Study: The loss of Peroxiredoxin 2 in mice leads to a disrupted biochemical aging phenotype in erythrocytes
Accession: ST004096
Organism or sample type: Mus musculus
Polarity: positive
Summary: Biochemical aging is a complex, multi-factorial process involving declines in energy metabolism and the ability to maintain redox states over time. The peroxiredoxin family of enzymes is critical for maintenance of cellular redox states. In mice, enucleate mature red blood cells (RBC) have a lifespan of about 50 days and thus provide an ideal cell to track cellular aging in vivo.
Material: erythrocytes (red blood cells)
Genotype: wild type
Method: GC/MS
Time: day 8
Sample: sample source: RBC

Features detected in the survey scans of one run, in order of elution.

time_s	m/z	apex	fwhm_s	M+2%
205	241.2	6.3e4	1	-
205	112.8	6.1e4	1	-
205	267.1	1.0e5	1	-
206	127.8	1.3e5	1	-
206	66.1	1.1e5	4	-
206	187.6	1.1e5	2	-
206	114.0	7.0e4	1	-
206	156.3	6.7e4	1	-
207	128.5	2.2e5	1	-
207	129.2	8.7e4	2	-
207	63.1	6.1e4	2	-
209	280.8	2.0e5	2	-
209	159.1	7.0e4	2	-
209	79.0	1.4e5	2	-
209	104.1	6.2e4	2	-
210	132.1	2.5e5	1	-
210	146.2	2.0e5	1	-
210	103.0	1.9e5	1	-
210	97.7	1.7e5	2	-
210	133.1	1.6e5	3	-
210	83.3	8.9e4	2	-
210	80.3	8.2e4	1	-
210	80.9	7.9e4	1	-
210	67.1	7.6e4	3	-
210	65.0	6.4e4	1	-
210	50.4	6.2e4	3	-
210	187.4	1.2e5	2	-
210	97.0	1.2e5	1	-
210	96.2	1.2e5	3	-
210	169.5	9.8e4	2	-
210	127.8	7.0e4	1	-
210	237.1	7.4e4	1	-
210	111.1	1.1e5	2	-
211	52.2	1.4e5	2	-
211	53.1	1.4e5	1	-
211	282.1	9.1e4	2	-
211	79.1	5.8e4	1	-
211	209.1	1.1e5	8	-
211	164.6	7.6e4	2	-
211	205.8	6.0e4	4	-
212	165.1	1.8e5	2	-
212	151.2	2.5e5	2	-
212	178.1	2.0e5	1	-
212	162.3	1.6e5	2	-
212	150.1	7.5e4	1	-
212	151.0	2.1e5	1	-
212	186.1	6.9e4	2	-
212	165.7	5.8e4	2	-
213	64.1	1.8e5	2	-
213	63.1	1.4e5	1	-
213	186.6	6.5e4	2	-
213	154.9	1.7e5	2	-
213	169.3	8.1e4	2	-
213	96.9	6.8e4	2	-
213	79.1	1.1e5	2	-
213	154.0	9.2e4	2	-
213	81.3	8.2e4	3	-
213	97.2	2.6e5	3	-
213	53.1	2.4e5	1	-
213	96.1	2.0e5	2	-
213	126.2	1.7e5	1	-
213	127.2	1.7e5	1	-
213	88.1	1.7e5	1	-
213	67.2	1.6e5	1	-
213	139.3	1.4e5	2	-
213	82.1	1.2e5	1	-
213	81.0	1.1e5	2	-
213	112.2	9.6e4	2	-
214	83.3	1.3e5	1	-
214	194.2	7.9e4	1	-
215	91.0	8.9e4	1	-
216	149.1	1.3e5	2	-
216	143.9	1.1e5	2	-
216	119.7	1.2e5	1	-
217	104.8	9.4e4	1	-
217	221.0	7.9e4	2	-
217	194.2	9.8e4	2	-
218	105.1	2.7e5	1	-
218	79.1	8.6e4	2	-
218	122.0	6.3e4	1	-
218	81.1	6.0e4	3	-
218	121.1	6.0e4	2	-
218	189.6	6.7e4	2	-
218	91.3	6.0e4	2	-
218	145.8	9.7e4	3	-
219	52.2	6.5e4	3	-
219	68.3	1.1e5	1	-
219	54.4	9.9e4	2	-
220	85.3	1.5e5	1	-
220	133.2	8.1e4	2	-
220	54.1	6.7e4	3	-
220	57.1	2.5e5	2	-
220	100.1	1.9e5	2	-
220	173.2	2.2e5	1	-
220	128.3	1.6e5	2	-
220	102.0	1.2e5	2	-
220	98.1	1.0e5	1	-
220	118.1	6.6e4	1	-
220	114.1	6.4e4	1	-
220	101.1	6.3e4	3	-
220	115.1	1.4e5	2	-
220	157.2	9.3e4	1	-
220	172.0	9.0e4	1	-
220	156.3	6.5e4	2	-
221	117.1	8.4e4	2	-
221	78.3	6.8e4	2	-
221	209.2	1.6e5	2	-
221	267.1	1.0e5	1	22
221	266.1	8.1e4	2	-
221	264.6	7.4e4	1	-
221	104.1	6.2e4	5	-
222	193.1	2.2e5	3	-
222	249.1	2.1e5	1	-
222	265.2	1.7e5	2	-
222	105.1	1.7e5	1	-
222	279.6	1.6e5	1	-
222	119.3	1.3e5	2	-
222	251.0	1.2e5	1	-
222	190.6	9.4e4	3	-
222	278.8	8.8e4	1	-
222	277.2	7.0e4	1	-
222	177.1	6.2e4	2	-
222	66.0	8.4e4	2	-
222	144.0	6.0e4	2	-
222	194.1	7.3e4	2	-
222	91.0	6.0e4	4	-
223	83.1	6.8e4	2	-
223	176.1	5.9e4	2	-
223	94.8	5.9e4	1	-
223	218.7	5.8e4	2	-
223	189.1	2.4e5	1	-
223	206.1	2.1e5	2	-
223	175.1	2.1e5	1	-
223	262.3	1.9e5	1	-
223	55.1	1.6e5	1	-
223	190.1	1.1e5	2	-
223	174.3	9.8e4	2	-
223	87.2	9.2e4	2	-
223	118.9	8.4e4	3	-
223	187.0	6.7e4	3	-
223	261.4	6.0e4	1	-
223	146.4	1.6e5	5	-
223	117.2	7.6e4	2	-
223	115.9	6.9e4	2	-
223	103.1	6.2e4	4	-
223	148.1	1.7e5	2	-
223	209.1	1.4e5	2	-
223	146.0	1.3e5	3	-
223	204.6	7.4e4	3	-
223	67.3	6.5e4	1	-
224	205.6	1.2e5	2	-
224	86.6	6.5e4	3	-
225	96.0	8.1e4	3	-
225	170.4	5.9e4	1	-
226	120.4	6.4e4	1	-
226	170.0	6.8e4	5	-
226	145.7	7.3e4	1	-
226	69.8	6.7e4	2	-
226	105.1	1.1e5	1	-
226	95.4	8.2e4	1	-
226	71.0	6.4e4	1	-
226	282.4	6.1e4	3	-
227	194.1	7.5e4	2	-
227	102.5	6.5e4	2	-
227	93.0	8.0e4	2	-
227	143.2	6.1e4	3	-
227	71.6	1.1e5	2	-
228	187.6	1.1e5	1	-
229	116.0	1.3e5	2	-
229	283.1	9.8e4	2	-
229	249.1	5.9e4	5	-
230	116.2	1.4e5	1	-
230	158.1	7.9e4	1	-
230	206.2	1.0e5	2	-
230	145.2	9.0e4	3	-
230	149.1	9.3e4	3	-
230	132.7	7.9e4	3	-
231	117.0	9.8e4	1	-
231	119.4	9.2e4	2	-
231	133.2	7.8e4	3	-
231	190.2	7.2e4	3	-
231	100.1	1.9e5	2	-
231	205.8	9.2e4	2	-
231	96.1	7.8e4	3	-
232	100.0	1.5e5	1	-
232	130.2	6.0e4	1	-
232	198.1	1.8e5	1	-
232	84.1	1.5e5	2	-
232	182.2	9.3e4	1	-
233	70.1	2.2e5	1	-
233	55.2	1.2e5	3	-
233	125.4	8.7e4	1	-
233	99.2	6.0e4	4	-
233	68.5	2.2e5	1	-
233	71.1	1.9e5	2	-
233	54.1	1.1e5	1	-
233	169.1	1.1e5	2	-
233	189.2	8.6e4	3	-
233	170.0	7.3e4	4	-
233	83.3	5.8e4	4	-
234	283.2	8.1e4	2	-
234	242.2	6.3e4	2	-
234	146.4	1.7e5	3	-
234	209.2	8.4e4	1	-
234	105.1	2.5e5	1	-
234	104.4	1.2e5	1	-
234	79.1	9.4e4	2	-
234	103.1	6.0e4	2	-
235	131.1	9.4e4	5	-
235	118.4	6.4e4	2	-
235	99.7	8.7e4	3	-
236	206.6	1.6e5	2	-
236	130.8	6.4e4	2	-
236	187.6	9.4e4	4	-
236	248.3	6.2e4	2	-
237	209.0	1.1e5	2	-
237	157.0	2.4e5	1	-
237	157.3	2.3e5	2	-
237	130.4	6.3e4	1	-
238	84.2	9.7e4	2	-
238	144.4	7.2e4	1	-
238	69.8	6.0e4	2	-
239	149.1	1.1e5	1	-
239	280.5	7.7e4	1	-
240	96.1	1.3e5	4	-
240	126.0	9.4e4	2	-
240	132.8	7.3e4	4	-
240	265.2	6.8e4	1	-
241	283.2	6.3e4	1	-
241	70.1	9.6e4	2	-
242	187.8	1.2e5	1	-
242	156.1	6.4e4	1	-
243	84.1	6.8e4	3	-
243	87.1	9.0e4	2	-
243	248.1	1.4e5	1	-
243	249.1	6.0e4	1	-
243	242.2	5.8e4	2	-
244	86.2	1.1e5	4	-
244	120.1	1.2e5	6	-
244	170.1	1.1e5	2	-
245	71.1	2.5e5	2	-
245	115.0	1.9e5	1	-
245	135.2	1.8e5	1	-
245	191.1	1.7e5	2	-
245	114.2	1.2e5	2	-
245	116.1	1.2e5	2	-
245	118.2	1.1e5	1	-
245	60.1	1.1e5	1	-
245	99.0	9.7e4	2	-
245	157.3	9.6e4	1	-
245	160.1	9.3e4	1	-
245	63.0	8.9e4	1	-
245	190.1	8.3e4	2	-
245	87.2	7.7e4	2	-
245	85.1	7.6e4	2	-
245	177.0	7.3e4	2	-
245	169.1	7.2e4	1	-
245	195.9	6.7e4	1	-
245	161.2	6.4e4	1	-
245	167.8	2.7e5	1	-
245	134.9	2.5e5	1	-
245	132.1	2.5e5	1	-
245	224.1	2.3e5	1	-
245	173.0	2.2e5	1	-
245	70.0	2.0e5	1	-
245	58.1	1.8e5	2	-
245	130.3	1.6e5	2	-
245	103.1	1.6e5	1	-
245	178.1	1.4e5	1	-
245	137.0	1.4e5	1	27
245	56.1	1.3e5	1	-
245	193.1	1.3e5	2	-
245	134.0	1.3e5	1	-
245	159.1	1.3e5	1	-
245	57.2	1.2e5	1	-
245	205.1	1.2e5	2	-
245	171.9	1.0e5	1	-
245	250.2	1.0e5	1	-
245	105.0	9.8e4	1	-
245	225.3	9.0e4	1	-
245	120.9	8.9e4	1	-
245	220.4	8.8e4	2	-
245	260.3	8.3e4	1	-
245	118.9	8.2e4	3	-
245	122.1	7.8e4	1	-
245	113.0	7.4e4	1	-
245	136.1	6.3e4	1	-
245	189.1	1.5e5	2	-
245	265.2	1.3e5	2	-
245	144.4	1.2e5	1	-
245	104.1	7.2e4	1	-
245	121.3	7.2e4	1	-
245	143.4	7.0e4	3	-
246	280.6	6.3e4	2	-
246	119.5	6.3e4	4	-
246	129.0	6.1e4	2	-
246	95.9	1.2e5	1	-
247	56.1	1.8e5	2	-
247	68.1	6.3e4	1	-
247	125.2	1.1e5	1	-
247	110.1	8.4e4	1	-
247	55.1	7.5e4	2	-
247	53.1	6.1e4	2	-
248	120.1	1.4e5	4	-
248	115.1	1.0e5	1	-
248	281.9	8.1e4	4	-
249	210.4	6.0e4	1	-
249	206.3	2.0e5	2	-
249	295.3	1.3e5	1	-
249	133.1	9.6e4	3	-
249	296.3	8.2e4	1	-
249	267.2	6.9e4	1	-
250	71.6	1.3e5	1	-
250	70.1	8.7e4	5	-
251	57.1	6.9e4	1	-
251	190.1	6.3e4	3	-
251	318.1	2.2e5	1	13
251	221.1	6.4e4	2	-
252	225.1	1.6e5	1	-
252	96.2	7.0e4	1	-
252	71.2	6.5e4	4	-
252	84.1	6.2e4	8	-
252	66.6	7.3e4	2	-
253	131.0	1.3e5	2	-
253	173.9	5.8e4	2	-
253	115.1	1.1e5	2	-
253	100.0	1.1e5	2	-
253	143.1	5.9e4	3	-
253	58.1	1.3e5	2	-
253	84.9	6.2e4	2	-
254	132.8	8.2e4	3	-
254	170.0	9.5e4	3	-
254	128.1	7.2e4	1	-
254	95.8	6.3e4	2	-
255	96.2	6.9e4	3	-
255	70.1	1.1e5	1	-
255	206.5	1.2e5	3	-
255	55.2	6.5e4	3	-
255	66.0	1.0e5	2	-
256	51.0	8.8e4	2	-
256	85.9	5.8e4	4	-
256	191.6	1.7e5	2	-
257	146.2	9.6e4	2	-
257	95.9	1.0e5	1	-
258	57.2	2.0e5	2	-
258	116.0	7.7e4	2	-
258	97.2	7.2e4	2	-
258	221.1	7.0e4	2	-
258	96.2	6.1e4	1	-
259	295.1	9.7e4	1	-
259	205.2	6.8e4	2	-
259	206.1	1.2e5	1	-
259	187.4	6.3e4	1	-
259	267.1	7.4e4	1	-
260	281.3	1.2e5	2	-
260	172.3	8.3e4	2	-
260	170.3	5.9e4	3	-
260	173.3	2.3e5	2	-
260	100.1	2.6e5	1	-
260	86.1	1.4e5	1	-
260	146.3	1.3e5	2	-
260	128.1	1.1e5	1	-
261	242.1	6.2e4	1	-
261	151.1	1.1e5	2	-
261	96.0	1.0e5	2	-
262	60.1	2.5e5	1	-
262	89.0	2.0e5	2	-
262	56.1	1.8e5	3	-
262	203.4	1.4e5	1	-
262	105.0	1.2e5	1	26
262	51.0	1.1e5	2	-
262	143.3	1.1e5	1	-
262	85.1	9.6e4	2	-
262	53.0	8.1e4	1	-
262	94.1	7.6e4	1	-
262	54.0	7.4e4	2	-
262	186.8	7.2e4	2	-
262	185.0	6.8e4	2	-
262	99.1	6.4e4	2	-
262	177.2	6.3e4	1	-
262	217.3	5.9e4	2	-
262	70.0	2.1e5	3	-
262	65.0	1.5e5	1	-
262	202.9	1.4e5	1	-
262	114.4	1.0e5	2	-
262	112.9	6.1e4	2	-
262	78.0	9.0e4	5	-
263	267.1	6.2e4	1	-
264	282.3	8.1e4	2	-
264	130.9	7.6e4	3	-
265	222.2	9.8e4	1	-
265	223.2	9.6e4	2	-
265	220.3	7.6e4	2	-
267	77.9	6.9e4	3	-
267	70.1	6.1e4	5	-
267	150.9	8.3e4	2	-
268	146.4	2.6e5	1	-
268	191.2	1.6e5	2	-
268	59.1	1.5e5	3	-
268	149.1	1.3e5	3	-
